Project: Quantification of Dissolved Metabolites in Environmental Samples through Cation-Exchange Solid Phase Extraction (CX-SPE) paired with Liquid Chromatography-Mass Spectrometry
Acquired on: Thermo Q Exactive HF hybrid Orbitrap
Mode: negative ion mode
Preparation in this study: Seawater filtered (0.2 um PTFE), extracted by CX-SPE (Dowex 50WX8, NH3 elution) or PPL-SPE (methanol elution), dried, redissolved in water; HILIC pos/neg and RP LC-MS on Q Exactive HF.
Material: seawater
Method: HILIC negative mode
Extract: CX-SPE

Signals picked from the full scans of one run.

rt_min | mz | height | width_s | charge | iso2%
13.18 | 116.024 | 1.5e5 | 10 | - | -
13.18 | 216.981 | 1.4e5 | 18 | - | -
13.18 | 152.046 | 8.9e4 | 26 | - | -
13.18 | 210.078 | 8.4e4 | 20 | - | -
13.18 | 156.056 | 8.2e4 | 10 | - | -
13.18 | 120.019 | 7.6e4 | 28 | - | -
13.18 | 158.046 | 7.4e4 | 12 | - | -
13.18 | 104.024 | 7.1e4 | 17 | - | -
13.18 | 165.077 | 6.3e4 | 58 | - | -
13.18 | 135.030 | 5.9e4 | 11 | - | -
13.18 | 179.057 | 5.7e4 | 20 | - | -
13.18 | 237.089 | 5.7e4 | 17 | - | -
13.18 | 199.062 | 5.5e4 | 34 | - | -
13.18 | 230.105 | 5.3e4 | 28 | - | -
13.18 | 176.082 | 5.2e4 | 21 | - | -
13.18 | 137.046 | 5.0e4 | 13 | - | -
13.18 | 216.992 | 4.9e4 | 11 | - | -
13.18 | 187.073 | 4.7e4 | 7 | - | -
13.18 | 158.072 | 4.7e4 | 18 | - | -
13.18 | 94.040 | 4.6e4 | 40 | - | -
13.18 | 226.073 | 4.3e4 | 13 | - | -
13.18 | 255.100 | 4.1e4 | 17 | - | -
13.20 | 228.089 | 5.9e4 | 20 | - | -
13.21 | 204.913 | 9.9e4 | 106 | - | -
13.21 | 167.001 | 5.1e4 | 21 | - | -
13.21 | 61.027 | 4.9e4 | 13 | - | -
13.23 | 114.935 | 9.1e4 | 12 | - | -
13.23 | 261.967 | 5.5e4 | 11 | - | -
13.26 | 294.904 | 2.9e5 | 96 | - | -
13.26 | 310.878 | 9.2e4 | 61 | - | -
13.28 | 440.861 | 6.5e4 | 83 | - | -
13.28 | 416.843 | 5.7e4 | 33 | - | -
13.28 | 347.886 | 4.2e4 | 14 | - | -
13.30 | 166.957 | 2.0e5 | 184 | - | -
13.30 | 125.899 | 7.2e4 | 18 | - | -
13.30 | 212.132 | 7.0e4 | 73 | - | -
13.30 | 162.030 | 4.1e4 | 14 | - | -
13.31 | 130.478 | 6.5e4 | 16 | - | -
13.31 | 61.036 | 5.0e4 | 38 | - | -
13.33 | 286.891 | 4.4e4 | 64 | - | -
13.34 | 80.916 | 7.4e4 | 115 | - | -
13.36 | 163.024 | 1.6e5 | 32 | - | -
13.36 | 178.062 | 4.6e4 | 27 | - | -
13.38 | 137.940 | 2.3e5 | 179 | 1 | -
13.38 | 139.006 | 1.2e5 | 8 | - | -
13.38 | 61.027 | 5.0e4 | 24 | - | -
13.38 | 197.986 | 4.4e4 | 16 | - | -
13.40 | 61.996 | 2.7e5 | 14 | - | -
13.40 | 121.029 | 2.3e5 | 38 | - | -
13.40 | 114.935 | 9.9e4 | 28 | - | -
13.40 | 268.925 | 9.2e4 | 79 | - | -
13.41 | 261.073 | 6.4e4 | 18 | - | -
13.41 | 118.951 | 4.4e4 | 107 | - | -
13.43 | 244.906 | 1.0e5 | 95 | - | -
13.43 | 166.022 | 7.4e4 | 28 | - | -
13.44 | 180.926 | 5.5e4 | 59 | - | -
13.46 | 246.898 | 4.9e4 | 90 | - | -
13.48 | 122.035 | 2.2e5 | 10 | - | -
13.51 | 334.897 | 2.2e5 | 95 | - | -
13.51 | 115.003 | 2.0e5 | 33 | - | -
13.51 | 245.013 | 1.1e5 | 12 | - | -
13.51 | 181.014 | 8.5e4 | 17 | - | -
13.51 | 125.899 | 7.8e4 | 11 | - | -
13.51 | 119.992 | 5.0e4 | 9 | - | -
13.51 | 212.016 | 4.5e4 | 6 | - | -
13.51 | 113.986 | 4.3e4 | 6 | - | -
13.53 | 139.006 | 1.1e5 | 7 | - | -
13.53 | 119.060 | 9.0e4 | 22 | - | -
13.53 | 228.981 | 5.6e4 | 19 | - | -
13.53 | 122.002 | 4.8e4 | 13 | - | -
13.53 | 155.988 | 4.2e4 | 19 | - | -
13.54 | 122.035 | 2.7e5 | 7 | - | -
13.54 | 109.941 | 5.4e4 | 51 | - | -
13.54 | 217.072 | 4.4e4 | 17 | - | -
13.54 | 417.976 | 4.3e4 | 92 | - | -
13.58 | 61.017 | 5.4e4 | 14 | - | -
13.59 | 117.045 | 4.5e4 | 11 | - | -
13.61 | 245.972 | 8.0e4 | 11 | - | -
13.61 | 195.992 | 6.8e4 | 12 | - | -
13.61 | 193.035 | 4.2e4 | 49 | - | -
13.63 | 216.981 | 1.6e5 | 20 | - | -
13.67 | 107.986 | 2.8e5 | 21 | - | -
13.69 | 234.008 | 1.6e5 | 12 | - | -
13.71 | 61.002 | 1.5e5 | 4 | - | -
13.71 | 171.983 | 8.5e4 | 19 | - | -
13.71 | 173.035 | 4.9e4 | 78 | - | -
13.72 | 122.035 | 2.6e5 | 7 | - | -
13.72 | 152.986 | 2.4e5 | 12 | - | -
13.76 | 243.100 | 4.9e4 | 74 | - | -
13.77 | 157.011 | 5.4e4 | 8 | - | -
13.82 | 400.868 | 1.4e5 | 86 | - | -
13.82 | 215.002 | 1.4e5 | 11 | - | -
13.82 | 139.006 | 1.2e5 | 38 | - | -
13.82 | 281.052 | 7.1e4 | 17 | - | -
13.82 | 84.990 | 4.8e4 | 35 | - | -
13.82 | 212.016 | 4.8e4 | 8 | - | -
13.84 | 61.001 | 2.2e5 | 5 | - | -
13.84 | 170.004 | 7.7e4 | 13 | - | -
13.87 | 76.003 | 5.7e4 | 18 | - | -
13.87 | 115.050 | 4.1e4 | 25 | - | -
13.89 | 165.019 | 2.2e5 | 59 | - | -
13.94 | 96.987 | 4.9e4 | 55 | - | -
13.94 | 100.490 | 4.3e4 | 12 | - | -
13.94 | 82.960 | 4.1e4 | 35 | - | -
13.95 | 122.035 | 2.9e5 | 17 | - | -
13.95 | 69.008 | 1.0e5 | 17 | - | -
13.95 | 94.004 | 7.0e4 | 5 | - | -
13.95 | 151.062 | 5.5e4 | 14 | - | -
13.95 | 146.054 | 5.4e4 | 18 | - | -
13.95 | 169.051 | 4.8e4 | 10 | - | -
13.95 | 79.029 | 4.1e4 | 21 | - | -
13.95 | 176.057 | 4.1e4 | 41 | - | -
13.97 | 155.988 | 3.0e5 | 12 | 1 | -
13.97 | 222.968 | 1.0e5 | 14 | - | -
13.97 | 114.935 | 8.6e4 | 18 | - | -
13.99 | 262.961 | 6.9e4 | 12 | - | -
13.99 | 328.933 | 5.4e4 | 13 | - | -
14.00 | 183.491 | 7.7e4 | 19 | - | -
14.02 | 226.994 | 4.7e4 | 28 | - | -
14.04 | 194.906 | 2.8e5 | 4 | - | -
14.04 | 139.965 | 2.5e5 | 4 | - | -
14.04 | 181.014 | 1.1e5 | 13 | - | -
14.04 | 117.928 | 7.5e4 | 7 | - | -
14.04 | 139.937 | 4.1e4 | 55 | - | -
14.07 | 112.998 | 6.3e4 | 33 | - | -
14.07 | 137.024 | 5.4e4 | 12 | - | -
14.09 | 138.977 | 2.3e5 | 15 | - | -
14.09 | 197.999 | 8.8e4 | 16 | - | -
14.09 | 116.034 | 5.8e4 | 13 | - | -
14.10 | 350.870 | 6.8e4 | 31 | - | -
14.10 | 139.975 | 6.5e4 | 19 | - | -
14.12 | 114.935 | 9.2e4 | 8 | - | -
14.12 | 78.918 | 5.9e4 | 162 | - | -
14.12 | 61.027 | 4.9e4 | 33 | - | -
14.18 | 122.035 | 2.2e5 | 5 | - | -
14.18 | 178.933 | 4.7e4 | 12 | - | -
14.20 | 228.981 | 3.4e5 | 14 | 1 | -
14.20 | 224.906 | 7.8e4 | 32 | - | -
14.20 | 264.899 | 5.2e4 | 16 | - | -
14.20 | 198.954 | 4.9e4 | 39 | - | -
14.22 | 136.942 | 1.5e5 | 44 | - | -
14.22 | 177.981 | 6.2e4 | 19 | - | -
14.22 | 61.004 | 6.0e4 | 16 | - | -
14.23 | 204.005 | 4.6e4 | 9 | - | -
14.27 | 110.939 | 9.0e4 | 42 | - | -
14.27 | 166.976 | 5.0e4 | 12 | - | -
14.28 | 122.035 | 2.8e5 | 8 | - | -
14.28 | 237.089 | 4.7e4 | 8 | - | -
14.28 | 122.071 | 4.1e4 | 39 | - | -
14.30 | 212.019 | 6.5e4 | 12 | - | -
14.32 | 61.026 | 5.9e4 | 7 | - | -
14.33 | 328.933 | 2.4e5 | 20 | - | -
14.33 | 368.925 | 1.5e5 | 8 | - | -
14.33 | 116.959 | 7.3e4 | 237 | - | -
14.33 | 258.921 | 4.9e4 | 25 | - | -
14.35 | 118.998 | 2.2e5 | 20 | - | -
14.35 | 138.019 | 9.2e4 | 105 | - | -
14.35 | 434.897 | 7.4e4 | 19 | - | -
14.35 | 346.872 | 6.4e4 | 17 | - | -
14.35 | 243.100 | 5.8e4 | 24 | - | -
14.35 | 76.003 | 5.0e4 | 6 | - | -
14.35 | 242.105 | 4.4e4 | 7 | - | -
14.36 | 149.008 | 3.2e5 | 27 | - | -
14.36 | 365.944 | 6.6e4 | 13 | - | -
14.38 | 141.000 | 1.4e5 | 91 | - | -
14.38 | 125.899 | 8.2e4 | 34 | - | -
14.38 | 222.007 | 8.0e4 | 7 | - | -
14.38 | 508.918 | 6.3e4 | 14 | - | -
14.38 | 189.040 | 5.7e4 | 9 | - | -
14.38 | 339.905 | 5.1e4 | 35 | - | -
14.38 | 217.072 | 4.4e4 | 9 | - | -
14.38 | 278.935 | 4.2e4 | 8 | - | -
14.40 | 285.964 | 1.0e5 | 17 | - | -
14.40 | 63.961 | 1.0e5 | 14 | - | -
14.40 | 223.972 | 8.6e4 | 16 | - | -
14.40 | 398.929 | 4.6e4 | 7 | - | -
14.41 | 452.929 | 3.1e5 | 14 | - | -
14.41 | 446.945 | 1.7e5 | 13 | - | -
14.41 | 61.017 | 1.4e5 | 6 | - | -
14.41 | 133.059 | 1.2e5 | 8 | - | -
14.41 | 156.987 | 1.0e5 | 12 | - | -
14.41 | 185.083 | 9.3e4 | 11 | - | -
14.41 | 556.903 | 8.0e4 | 10 | - | -
14.41 | 158.072 | 7.1e4 | 23 | - | -
14.41 | 692.901 | 5.7e4 | 8 | - | -
14.41 | 122.024 | 4.4e4 | 9 | - | -
14.43 | 156.996 | 3.1e5 | 14 | - | -
14.43 | 402.981 | 2.2e5 | 9 | - | -
14.43 | 302.373 | 1.1e5 | 14 | - | -
14.43 | 158.046 | 8.6e4 | 14 | - | -
14.43 | 454.926 | 5.1e4 | 13 | - | -
14.44 | 721.081 | 1.6e5 | 7 | - | -
14.44 | 203.056 | 9.1e4 | 14 | - | -
14.44 | 648.938 | 8.9e4 | 8 | - | -
14.44 | 478.926 | 8.3e4 | 10 | - | -
14.44 | 302.362 | 7.3e4 | 10 | - | -
14.44 | 195.051 | 7.3e4 | 20 | - | -
14.44 | 670.920 | 6.9e4 | 11 | - | -
14.44 | 440.937 | 6.2e4 | 9 | - | -
14.44 | 193.073 | 5.6e4 | 43 | - | -
